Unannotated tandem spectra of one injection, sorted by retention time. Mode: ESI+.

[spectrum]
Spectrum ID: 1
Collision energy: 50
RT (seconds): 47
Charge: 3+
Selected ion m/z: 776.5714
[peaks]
223.0656   33
225.0436   73
228.4002   81
228.4326   92
267.0009   29
268.9757   31
281.0518   52
285.0091   82
299.0619   63
312.2729   23
321.8528   23
341.0175   24
355.0695   100
359.0293   54
554.7155   24
755.9305   24
1506.0776   28

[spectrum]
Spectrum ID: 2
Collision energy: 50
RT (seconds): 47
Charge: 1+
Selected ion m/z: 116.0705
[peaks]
70.0650   100
116.0705   22

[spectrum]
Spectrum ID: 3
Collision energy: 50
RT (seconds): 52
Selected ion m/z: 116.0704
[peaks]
70.0650   100
116.0704   21

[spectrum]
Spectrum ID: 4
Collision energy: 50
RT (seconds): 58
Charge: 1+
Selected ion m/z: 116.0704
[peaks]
70.0650   100
116.0705   22

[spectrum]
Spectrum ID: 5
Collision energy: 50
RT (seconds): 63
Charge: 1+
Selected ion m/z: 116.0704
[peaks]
70.0650   100
116.0704   20

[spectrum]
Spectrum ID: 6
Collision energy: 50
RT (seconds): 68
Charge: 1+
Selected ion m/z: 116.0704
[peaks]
70.0650   100
116.0705   21

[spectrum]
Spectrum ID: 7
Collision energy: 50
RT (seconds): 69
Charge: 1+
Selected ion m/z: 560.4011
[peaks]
70.0651   51
72.0807   100
86.0963   59
146.1112   29
202.0932   31
336.9933   29
362.4286   30

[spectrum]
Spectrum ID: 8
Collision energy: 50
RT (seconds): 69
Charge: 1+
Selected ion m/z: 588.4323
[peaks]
70.0649   42
86.0967   100
476.1171   31
522.3245   27

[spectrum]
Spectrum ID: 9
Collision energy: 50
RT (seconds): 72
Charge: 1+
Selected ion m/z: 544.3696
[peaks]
70.0651   100
86.0965   34
99.9051   26
259.1238   30
274.7868   30

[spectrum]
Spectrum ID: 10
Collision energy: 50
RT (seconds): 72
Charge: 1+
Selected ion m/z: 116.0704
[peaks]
70.0650   100
116.0704   22

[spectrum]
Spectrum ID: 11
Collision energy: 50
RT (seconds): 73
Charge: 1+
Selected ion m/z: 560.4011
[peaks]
70.0651   57
72.0809   100
86.0963   67
272.2241   48
414.3806   52
478.4201   48

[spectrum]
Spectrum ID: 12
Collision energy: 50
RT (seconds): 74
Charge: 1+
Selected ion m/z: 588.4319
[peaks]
70.0652   27
70.2538   17
78.7692   20
80.1481   19
86.0961   27
117.2220   19
187.6584   21
228.4062   100

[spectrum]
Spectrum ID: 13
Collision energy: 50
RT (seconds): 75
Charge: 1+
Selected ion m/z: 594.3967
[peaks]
136.1611   100
184.0827   80
223.7525   90
521.5394   79

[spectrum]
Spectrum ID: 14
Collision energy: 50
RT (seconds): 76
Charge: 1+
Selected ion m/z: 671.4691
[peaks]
72.0810   74
86.0963   100
169.1333   71
183.1489   67
185.8674   47
197.1292   66
219.2219   46

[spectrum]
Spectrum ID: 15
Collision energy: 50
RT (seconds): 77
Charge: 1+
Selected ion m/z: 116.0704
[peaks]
70.0650   100
116.0705   21

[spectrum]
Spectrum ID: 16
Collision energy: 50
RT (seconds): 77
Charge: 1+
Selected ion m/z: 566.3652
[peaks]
64.9917   28
228.4093   100
232.3221   27

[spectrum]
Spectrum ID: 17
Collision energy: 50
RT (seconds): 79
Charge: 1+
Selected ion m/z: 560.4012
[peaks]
72.0806   86
86.0969   85
115.8358   86
469.4273   100

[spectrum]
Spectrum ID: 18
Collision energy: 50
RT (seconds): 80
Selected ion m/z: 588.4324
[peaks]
86.0963   59
87.2123   26
102.2780   31
115.8123   26
161.6976   26
228.4122   100
292.4271   28
334.7855   29

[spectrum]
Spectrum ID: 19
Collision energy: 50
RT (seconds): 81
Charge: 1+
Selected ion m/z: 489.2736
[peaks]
70.0650   100
86.0961   94
181.0967   47
301.1501   22

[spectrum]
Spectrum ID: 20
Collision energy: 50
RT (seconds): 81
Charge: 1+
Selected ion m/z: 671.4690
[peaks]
72.0805   92
98.9109   72
169.1335   100
183.1498   94
517.8033   77
561.1118   79
613.6680   82

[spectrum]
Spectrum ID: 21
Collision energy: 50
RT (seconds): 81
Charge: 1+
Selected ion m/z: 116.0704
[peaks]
70.0650   100
116.0704   23

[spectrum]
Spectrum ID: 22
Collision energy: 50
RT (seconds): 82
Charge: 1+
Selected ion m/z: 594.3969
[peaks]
93.9058   12
98.7384   12
116.0052   12
224.4639   13
228.4097   100

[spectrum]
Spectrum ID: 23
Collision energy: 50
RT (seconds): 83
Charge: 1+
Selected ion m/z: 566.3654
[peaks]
66.7067   54
69.3890   48
72.1136   50
91.8217   46
122.2016   55
137.8274   52
228.4119   100
260.3000   52
283.2819   68

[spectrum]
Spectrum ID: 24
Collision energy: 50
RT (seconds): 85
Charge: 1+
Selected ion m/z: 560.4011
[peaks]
67.5403   15
68.3384   16
78.1052   17
80.3040   15
106.4652   17
126.9646   17
136.4715   18
228.4079   100
228.4395   36
550.3452   17

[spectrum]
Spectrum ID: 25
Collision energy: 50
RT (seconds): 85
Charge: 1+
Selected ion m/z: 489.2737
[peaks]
70.0652   100
86.0966   98
181.0982   38
183.1505   37

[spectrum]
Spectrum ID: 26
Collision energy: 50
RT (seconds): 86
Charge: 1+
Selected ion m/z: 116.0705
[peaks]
70.0650   100
116.0705   22

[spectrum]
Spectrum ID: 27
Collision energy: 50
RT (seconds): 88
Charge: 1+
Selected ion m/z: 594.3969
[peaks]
178.2044   85
310.3135   97
494.9389   85
547.6447   100

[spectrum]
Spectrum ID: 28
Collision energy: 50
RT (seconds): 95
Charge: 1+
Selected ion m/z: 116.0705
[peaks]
70.0650   100
116.0705   22

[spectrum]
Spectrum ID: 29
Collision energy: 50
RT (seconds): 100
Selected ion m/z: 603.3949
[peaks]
70.0652   16
86.0963   100
132.1022   5
245.1872   10

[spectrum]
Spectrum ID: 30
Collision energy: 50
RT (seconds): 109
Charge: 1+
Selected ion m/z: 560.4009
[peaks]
67.0462   21
70.0651   70
72.0808   100
86.0963   38

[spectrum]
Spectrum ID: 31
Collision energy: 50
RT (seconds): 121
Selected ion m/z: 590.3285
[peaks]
70.0652   79
86.0963   74
110.0714   100
251.1505   91
266.2126   37
271.2045   40
311.9816   39

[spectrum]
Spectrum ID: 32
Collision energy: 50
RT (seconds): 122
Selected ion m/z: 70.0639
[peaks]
43.0541   1
68.0494   1
70.0650   100

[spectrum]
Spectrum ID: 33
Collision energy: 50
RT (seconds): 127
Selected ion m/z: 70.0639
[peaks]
43.0541   1
68.0493   1
70.0650   100

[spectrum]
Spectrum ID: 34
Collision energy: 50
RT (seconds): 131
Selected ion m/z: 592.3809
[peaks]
70.0651   100
86.0968   88
201.9624   76
348.7263   66

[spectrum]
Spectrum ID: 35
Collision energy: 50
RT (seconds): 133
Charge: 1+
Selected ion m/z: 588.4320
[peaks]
70.0651   25
86.0964   56
178.4501   19
228.4034   100
228.4349   55

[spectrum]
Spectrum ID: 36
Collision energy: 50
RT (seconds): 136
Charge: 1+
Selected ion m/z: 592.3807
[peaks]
98.0305   100
99.1006   88
102.0241   81
175.2269   86

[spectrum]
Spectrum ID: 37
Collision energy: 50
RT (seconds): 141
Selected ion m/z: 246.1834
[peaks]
69.0698   3
70.0731   3
86.0963   100
87.0996   66
132.1020   2
133.1052   2

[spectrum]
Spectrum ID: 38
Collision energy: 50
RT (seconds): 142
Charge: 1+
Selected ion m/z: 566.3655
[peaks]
72.8507   17
76.5425   17
84.5994   16
94.5164   17
94.5994   18
94.7289   16
226.2876   17
228.4116   100
559.6679   18

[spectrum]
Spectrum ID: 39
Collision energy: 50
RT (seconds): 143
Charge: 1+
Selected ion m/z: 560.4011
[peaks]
70.0651   100
72.0809   38
79.0817   26
86.0965   33
321.2109   25

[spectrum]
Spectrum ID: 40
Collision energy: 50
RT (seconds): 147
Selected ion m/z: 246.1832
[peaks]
69.0697   2
70.0729   1
86.0963   100
87.0996   68
132.1015   2
133.1054   2

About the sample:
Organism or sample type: Escherichia coli
Acquired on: Thermo Orbitrap Exploris 240
Dose: 4x MIC
Time: 2 h
Material: culture supernatant
Strain: clinical isolate
Study: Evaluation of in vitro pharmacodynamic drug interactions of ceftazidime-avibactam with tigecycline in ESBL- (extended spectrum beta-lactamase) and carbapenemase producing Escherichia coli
